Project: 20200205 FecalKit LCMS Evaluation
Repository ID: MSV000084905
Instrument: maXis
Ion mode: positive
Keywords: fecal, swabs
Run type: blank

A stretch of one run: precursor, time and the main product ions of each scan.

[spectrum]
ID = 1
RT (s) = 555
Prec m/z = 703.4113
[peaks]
ion at 137.0317, 77;
ion at 156.9677, 79;
ion at 184.8699, 85;
ion at 192.9781, 91;
ion at 197.0567, 77;
ion at 203.0169, 158;
ion at 209.0584, 101;
ion at 223.0710, 75;
ion at 255.1060, 103;
ion at 281.0816, 83;
ion at 327.1378, 87;
ion at 367.2207, 79;
ion at 371.1526, 112;
ion at 382.1388, 79;
ion at 384.1969, 89;
ion at 389.2785, 105;
ion at 421.1589, 75;
ion at 462.3236, 77;
ion at 473.4008, 85;
ion at 477.2381, 95;
ion at 483.2185, 93;
ion at 545.4783, 110;
ion at 558.4481, 77;
ion at 567.4684, 132;
ion at 632.3146, 75;
ion at 645.3719, 85;
ion at 645.4149, 89;
ion at 655.3585, 91;
ion at 661.3193, 79;
ion at 671.3870, 635;
ion at 672.3945, 479;
ion at 673.3915, 97;
ion at 701.4333, 250;
ion at 701.5300, 160;
ion at 701.7080, 105;
ion at 703.4092, 1000

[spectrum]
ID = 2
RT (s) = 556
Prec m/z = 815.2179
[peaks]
ion at 137.0291, 98;
ion at 139.0514, 103;
ion at 167.0382, 181;
ion at 178.9748, 142;
ion at 181.0700, 110;
ion at 212.9934, 123;
ion at 221.0681, 260;
ion at 235.1193, 127;
ion at 239.0856, 118;
ion at 240.0814, 198;
ion at 248.0043, 110;
ion at 266.9903, 365;
ion at 281.0452, 206;
ion at 285.0018, 230;
ion at 299.0483, 272;
ion at 305.1367, 164;
ion at 306.8108, 98;
ion at 311.0951, 98;
ion at 318.2186, 110;
ion at 342.0038, 105;
ion at 355.0300, 164;
ion at 355.0630, 1000;
ion at 356.0628, 353;
ion at 358.0723, 113;
ion at 369.1122, 110;
ion at 373.0580, 135;
ion at 415.0296, 154;
ion at 425.0692, 123;
ion at 439.2386, 118;
ion at 503.1093, 309;
ion at 504.2083, 110;
ion at 505.3102, 100;
ion at 645.5907, 125;
ion at 685.4673, 105;
ion at 775.0058, 132;
ion at 811.6429, 100

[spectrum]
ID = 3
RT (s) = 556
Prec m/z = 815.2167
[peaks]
ion at 80.9148, 198;
ion at 147.0453, 205;
ion at 184.9610, 135;
ion at 202.1302, 125;
ion at 209.0085, 139;
ion at 216.9033, 155;
ion at 221.0707, 360;
ion at 222.0713, 135;
ion at 239.0832, 221;
ion at 245.0620, 129;
ion at 248.9687, 145;
ion at 266.9852, 281;
ion at 268.0249, 129;
ion at 281.0371, 271;
ion at 282.0453, 291;
ion at 285.1317, 125;
ion at 295.0907, 135;
ion at 299.0453, 284;
ion at 333.1971, 132;
ion at 342.7601, 142;
ion at 348.9099, 129;
ion at 355.0596, 1000;
ion at 356.0664, 241;
ion at 359.0154, 205;
ion at 367.0978, 135;
ion at 381.1571, 132;
ion at 402.9766, 135;
ion at 416.0163, 152;
ion at 418.9831, 142;
ion at 429.0764, 152;
ion at 455.2601, 195;
ion at 461.2299, 172;
ion at 686.4608, 149;
ion at 699.5928, 142;
ion at 728.5022, 132;
ion at 813.6271, 155

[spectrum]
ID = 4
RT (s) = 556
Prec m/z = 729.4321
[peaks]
ion at 139.0101, 110;
ion at 153.0281, 122;
ion at 154.0721, 125;
ion at 160.0599, 122;
ion at 166.8757, 119;
ion at 179.0495, 107;
ion at 190.1132, 134;
ion at 196.0162, 119;
ion at 226.9359, 167;
ion at 235.1104, 110;
ion at 253.0854, 128;
ion at 265.0893, 125;
ion at 275.1447, 122;
ion at 315.2193, 134;
ion at 327.1206, 170;
ion at 333.0701, 107;
ion at 357.1466, 190;
ion at 359.1044, 116;
ion at 369.1850, 259;
ion at 381.1649, 214;
ion at 385.0033, 140;
ion at 401.1837, 146;
ion at 441.2003, 161;
ion at 447.2007, 122;
ion at 495.1903, 107;
ion at 500.8098, 122;
ion at 525.3109, 119;
ion at 559.0059, 107;
ion at 565.2401, 110;
ion at 685.4303, 530;
ion at 686.4365, 1000;
ion at 687.4419, 155;
ion at 688.3999, 149;
ion at 725.8377, 143;
ion at 727.2899, 140;
ion at 729.4214, 619

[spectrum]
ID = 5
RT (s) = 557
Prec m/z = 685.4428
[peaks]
ion at 123.0176, 117;
ion at 139.0487, 64;
ion at 171.0059, 58;
ion at 173.0049, 70;
ion at 188.0584, 58;
ion at 194.0372, 74;
ion at 194.0670, 58;
ion at 207.0777, 61;
ion at 211.0798, 113;
ion at 225.0477, 61;
ion at 267.1020, 66;
ion at 269.1289, 74;
ion at 283.1057, 64;
ion at 297.2653, 70;
ion at 299.1112, 77;
ion at 308.9806, 67;
ion at 315.2195, 72;
ion at 334.2760, 89;
ion at 343.1735, 61;
ion at 355.1655, 61;
ion at 373.1357, 66;
ion at 389.2165, 80;
ion at 402.7242, 61;
ion at 408.2428, 59;
ion at 430.8211, 69;
ion at 435.3403, 63;
ion at 459.1526, 59;
ion at 470.1148, 58;
ion at 532.4695, 61;
ion at 598.5039, 67;
ion at 619.2076, 63;
ion at 647.6088, 61;
ion at 682.4283, 72;
ion at 683.3196, 80;
ion at 683.5562, 59;
ion at 685.4371, 1000

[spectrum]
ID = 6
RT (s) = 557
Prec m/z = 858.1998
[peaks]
ion at 166.0733, 59;
ion at 179.0818, 79;
ion at 199.0129, 59;
ion at 208.0132, 67;
ion at 225.1297, 61;
ion at 241.0455, 69;
ion at 251.0704, 83;
ion at 265.0896, 62;
ion at 270.1383, 72;
ion at 278.9149, 61;
ion at 317.1654, 62;
ion at 318.1576, 59;
ion at 325.1408, 59;
ion at 327.1340, 69;
ion at 361.0507, 59;
ion at 369.0976, 66;
ion at 369.1773, 62;
ion at 379.2700, 72;
ion at 399.1976, 66;
ion at 411.2144, 62;
ion at 412.0258, 62;
ion at 442.2155, 61;
ion at 451.1217, 67;
ion at 467.1013, 64;
ion at 526.9667, 61;
ion at 544.2860, 59;
ion at 565.2664, 59;
ion at 598.3328, 64;
ion at 727.6030, 64;
ion at 729.7998, 66;
ion at 797.6555, 64;
ion at 843.1131, 91;
ion at 855.2150, 1000;
ion at 855.7037, 66;
ion at 856.2133, 999;
ion at 858.2119, 365

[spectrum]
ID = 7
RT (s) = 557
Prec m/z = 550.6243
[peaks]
ion at 90.9473, 12;
ion at 122.0415, 15;
ion at 123.0181, 17;
ion at 124.0604, 23;
ion at 137.9354, 12;
ion at 179.0890, 24;
ion at 184.8678, 19;
ion at 209.0527, 14;
ion at 212.9945, 17;
ion at 213.0936, 12;
ion at 225.0279, 12;
ion at 267.0826, 12;
ion at 275.1192, 16;
ion at 277.1292, 15;
ion at 291.0664, 14;
ion at 297.3232, 12;
ion at 298.3372, 113;
ion at 299.3375, 60;
ion at 325.1172, 18;
ion at 365.1593, 16;
ion at 365.3134, 12;
ion at 373.1336, 12;
ion at 383.1164, 14;
ion at 385.9269, 12;
ion at 401.7235, 13;
ion at 418.1799, 13;
ion at 467.2119, 13;
ion at 489.2686, 14;
ion at 497.2646, 12;
ion at 505.9915, 12;
ion at 508.0501, 13;
ion at 533.3097, 12;
ion at 547.3027, 14;
ion at 547.4233, 21;
ion at 548.5626, 12;
ion at 550.6267, 1000

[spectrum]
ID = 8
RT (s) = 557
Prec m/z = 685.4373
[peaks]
ion at 156.9959, 108;
ion at 164.0595, 240;
ion at 181.0674, 139;
ion at 192.0670, 114;
ion at 197.1011, 111;
ion at 201.0980, 136;
ion at 206.8902, 104;
ion at 226.9403, 104;
ion at 227.0677, 142;
ion at 239.1181, 108;
ion at 240.9108, 218;
ion at 245.0620, 117;
ion at 247.1613, 127;
ion at 254.1009, 111;
ion at 256.8160, 139;
ion at 285.1187, 108;
ion at 295.1044, 146;
ion at 307.0935, 111;
ion at 311.0909, 130;
ion at 317.0833, 104;
ion at 353.1537, 130;
ion at 379.1791, 187;
ion at 381.2971, 127;
ion at 420.7094, 108;
ion at 445.2700, 146;
ion at 478.8534, 114;
ion at 515.3195, 123;
ion at 515.8757, 114;
ion at 570.2701, 161;
ion at 571.3147, 184;
ion at 571.4657, 127;
ion at 639.5767, 139;
ion at 683.3791, 215;
ion at 683.5499, 206;
ion at 683.6246, 130;
ion at 685.4367, 1000

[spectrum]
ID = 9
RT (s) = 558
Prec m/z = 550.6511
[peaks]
ion at 137.0343, 97;
ion at 156.9258, 102;
ion at 180.0542, 102;
ion at 191.0797, 91;
ion at 203.0313, 91;
ion at 206.8690, 149;
ion at 216.9153, 91;
ion at 223.0880, 123;
ion at 253.0932, 91;
ion at 257.0850, 104;
ion at 261.0638, 128;
ion at 267.1061, 230;
ion at 269.0817, 115;
ion at 279.1081, 97;
ion at 281.0934, 209;
ion at 287.1531, 107;
ion at 296.3154, 99;
ion at 298.3330, 1000;
ion at 299.3362, 225;
ion at 308.9469, 125;
ion at 336.9641, 97;
ion at 345.1855, 104;
ion at 347.2491, 91;
ion at 355.0499, 91;
ion at 368.8273, 99;
ion at 381.2081, 91;
ion at 383.1785, 91;
ion at 389.1076, 104;
ion at 425.1086, 94;
ion at 466.2666, 110;
ion at 486.1653, 136;
ion at 495.0778, 102;
ion at 547.4764, 180;
ion at 548.4057, 110;
ion at 548.6157, 248;
ion at 548.6597, 157

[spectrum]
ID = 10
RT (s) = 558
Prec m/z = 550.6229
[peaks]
ion at 113.0351, 11;
ion at 148.9578, 10;
ion at 149.9289, 11;
ion at 180.0878, 9;
ion at 195.0814, 16;
ion at 235.1133, 9;
ion at 237.0936, 12;
ion at 249.1344, 8;
ion at 251.0729, 9;
ion at 269.0821, 8;
ion at 293.0777, 9;
ion at 293.1176, 11;
ion at 298.3365, 99;
ion at 299.3524, 12;
ion at 307.1409, 9;
ion at 319.1780, 9;
ion at 321.1252, 13;
ion at 323.1297, 13;
ion at 327.1571, 8;
ion at 361.2022, 9;
ion at 371.0927, 11;
ion at 379.2495, 14;
ion at 391.2166, 8;
ion at 422.2193, 10;
ion at 434.3857, 8;
ion at 467.0095, 9;
ion at 475.1501, 9;
ion at 491.2952, 8;
ion at 507.2511, 8;
ion at 532.9653, 8;
ion at 547.2740, 9;
ion at 547.4485, 12;
ion at 548.2806, 14;
ion at 548.5186, 15;
ion at 548.6094, 12;
ion at 550.6263, 1000

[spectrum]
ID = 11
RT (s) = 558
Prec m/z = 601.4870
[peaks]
ion at 80.9168, 108;
ion at 82.9120, 76;
ion at 125.0366, 108;
ion at 152.1276, 78;
ion at 156.9264, 97;
ion at 164.0581, 91;
ion at 164.9631, 129;
ion at 176.9593, 144;
ion at 178.9801, 216;
ion at 179.9845, 150;
ion at 181.0695, 87;
ion at 186.9812, 85;
ion at 194.9778, 468;
ion at 196.9924, 216;
ion at 201.1107, 117;
ion at 205.0353, 85;
ion at 211.0690, 81;
ion at 221.0558, 93;
ion at 223.1142, 76;
ion at 263.0338, 85;
ion at 264.9447, 110;
ion at 269.0936, 89;
ion at 277.1282, 176;
ion at 279.1168, 83;
ion at 299.1610, 100;
ion at 313.1645, 102;
ion at 345.1356, 83;
ion at 521.4376, 78;
ion at 541.2751, 112;
ion at 541.4641, 81;
ion at 599.2668, 159;
ion at 599.3008, 225;
ion at 599.3671, 97;
ion at 599.4903, 150;
ion at 599.5370, 292;
ion at 601.4869, 1000

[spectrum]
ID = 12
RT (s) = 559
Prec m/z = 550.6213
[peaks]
ion at 113.0673, 10;
ion at 123.0132, 10;
ion at 137.0338, 14;
ion at 143.0207, 10;
ion at 152.0717, 10;
ion at 170.0695, 11;
ion at 179.0812, 10;
ion at 197.0608, 11;
ion at 197.9543, 10;
ion at 203.0815, 11;
ion at 216.9034, 10;
ion at 225.0937, 12;
ion at 226.9279, 15;
ion at 231.0425, 10;
ion at 250.1733, 10;
ion at 255.1213, 19;
ion at 296.3119, 12;
ion at 298.3351, 100;
ion at 299.3398, 42;
ion at 307.1387, 19;
ion at 309.1556, 12;
ion at 315.1848, 10;
ion at 318.1734, 11;
ion at 353.8994, 10;
ion at 355.1586, 10;
ion at 386.1402, 11;
ion at 399.8234, 13;
ion at 403.1452, 10;
ion at 456.7704, 10;
ion at 469.9262, 11;
ion at 475.2375, 13;
ion at 533.2215, 11;
ion at 547.2250, 14;
ion at 548.4270, 10;
ion at 548.5375, 10;
ion at 550.6265, 1000
